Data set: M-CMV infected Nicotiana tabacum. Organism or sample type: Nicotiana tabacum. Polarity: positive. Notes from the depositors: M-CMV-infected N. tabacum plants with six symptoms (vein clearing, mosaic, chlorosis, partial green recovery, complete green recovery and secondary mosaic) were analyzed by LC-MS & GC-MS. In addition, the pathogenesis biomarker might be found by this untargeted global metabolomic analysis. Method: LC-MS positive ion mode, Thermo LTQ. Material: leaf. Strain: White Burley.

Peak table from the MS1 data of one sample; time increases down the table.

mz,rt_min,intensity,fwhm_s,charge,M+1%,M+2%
100.1,0.72,3.9e4,3,-,-,-
99.0,0.72,3.2e4,8,-,-,-
256.2,0.72,2.4e4,2,-,-,-
281.2,0.72,1.3e4,3,-,-,-
254.1,0.72,1.2e4,3,-,-,-
310.2,0.72,6.0e4,2,1,19,5
129.0,0.72,5.9e4,2,-,-,-
146.2,0.72,3.2e4,3,-,-,-
228.1,0.72,3.1e4,8,-,-,-
143.1,0.72,2.2e4,9,-,-,-
247.2,0.73,3.4e4,4,-,-,-
358.5,0.73,2.1e4,2,-,-,-
472.0,0.73,1.3e4,3,-,-,-
373.3,0.74,4.9e4,2,-,-,-
111.0,0.74,4.3e4,4,-,-,-
360.2,0.74,4.2e4,6,1,24,-
161.1,0.74,3.7e4,4,-,-,-
110.1,0.74,4.6e4,3,-,-,-
125.0,0.74,3.9e4,4,-,-,-
91.9,0.74,2.4e4,27,-,-,-
252.0,0.74,1.8e4,2,-,-,-
455.1,0.74,1.7e4,3,1,29,-
231.0,0.75,6.8e4,2,1,12,-
291.1,0.75,3.1e4,3,-,-,-
394.0,0.75,2.5e4,2,-,-,-
789.9,0.75,2.0e4,2,-,-,-
340.1,0.75,1.8e4,3,-,-,-
532.2,0.75,1.7e4,2,1,21,-
308.0,0.75,6.5e4,2,-,-,-
115.2,0.75,3.8e4,6,-,-,-
234.1,0.75,3.7e4,2,-,-,-
514.9,0.75,3.2e4,3,1,26,-
832.9,0.75,1.9e4,2,1,27,9
269.1,0.75,1.8e4,5,-,-,-
251.2,0.75,1.4e4,3,-,-,-
370.2,0.76,6.2e4,1,1,27,-
687.9,0.76,3.3e4,3,1,24,24
525.3,0.76,2.1e4,2,-,-,-
369.5,0.76,1.7e4,3,-,-,-
235.1,0.76,1.5e4,6,-,-,-
849.5,0.77,4.3e4,2,-,-,-
688.3,0.77,2.1e4,2,-,-,-
353.0,0.77,1.8e4,2,-,-,-
439.3,0.77,1.4e4,3,-,-,-
526.0,0.77,2.3e4,2,1,26,-
385.0,0.77,1.9e4,3,-,-,-
372.2,0.79,1.4e4,7,-,-,-
224.2,0.79,4.5e4,4,-,-,-
309.9,0.79,1.8e4,2,-,-,-
215.1,0.80,3.0e4,2,-,-,-
400.8,0.80,2.4e4,2,-,-,-
240.1,0.81,2.6e4,2,-,-,-
316.2,0.81,1.3e4,3,-,-,-
584.0,0.81,2.1e4,2,-,-,-
296.1,0.81,1.5e4,6,-,-,-
302.1,0.81,1.2e4,3,1,32,-
474.9,0.82,2.9e4,3,-,-,-
365.2,0.82,2.0e4,3,1,30,27
325.1,0.82,2.0e4,2,1,32,-
816.9,0.83,2.7e4,1,-,-,-
738.0,0.83,1.9e4,1,1,44,-
343.0,0.83,1.8e4,3,-,-,-
441.0,0.83,1.6e4,8,-,-,-
342.4,0.83,1.5e4,3,-,-,-
522.2,0.83,1.4e4,2,-,-,-
684.4,0.83,1.3e4,3,-,-,-
278.4,0.83,2.6e4,7,-,-,-
701.1,0.83,1.7e4,4,-,-,-
265.3,0.83,1.5e4,4,-,-,-
277.3,0.84,5.2e4,3,-,-,-
154.0,0.84,4.6e4,6,-,-,-
441.9,0.84,1.4e4,3,1,45,-
179.2,0.84,6.8e4,2,-,-,-
178.1,0.84,1.2e4,4,-,-,-
138.1,0.85,4.3e4,2,-,-,-
248.1,0.85,2.9e4,4,-,-,-
306.1,0.85,1.8e4,2,-,-,-
133.0,0.86,5.7e4,10,-,-,-
182.1,0.86,5.5e4,4,-,-,-
190.1,0.86,4.3e4,2,-,-,-
204.1,0.86,4.3e4,5,-,-,-
264.2,0.86,3.0e4,3,-,-,-
206.2,0.86,2.8e4,7,-,-,-
266.0,0.86,1.8e4,13,-,-,-
324.1,0.86,1.2e4,12,-,-,-
101.0,0.86,3.5e4,31,-,-,-
162.2,0.86,3.5e4,3,-,-,-
436.5,0.86,2.4e4,3,-,-,-
197.3,0.86,2.1e4,7,-,-,-
472.1,0.86,1.8e4,2,-,-,-
584.0,0.87,4.3e4,4,1,22,-
267.1,0.87,3.4e4,2,-,-,-
123.1,0.87,2.4e4,16,-,-,-
268.2,0.87,1.4e4,3,-,-,-
236.1,0.88,1.9e4,3,-,-,-
249.1,0.88,1.8e4,4,-,-,-
157.0,0.88,6.6e4,5,-,-,-
241.4,0.88,2.9e4,4,-,-,-
436.8,0.88,2.8e4,4,-,-,-
214.1,0.88,2.2e4,2,-,-,-
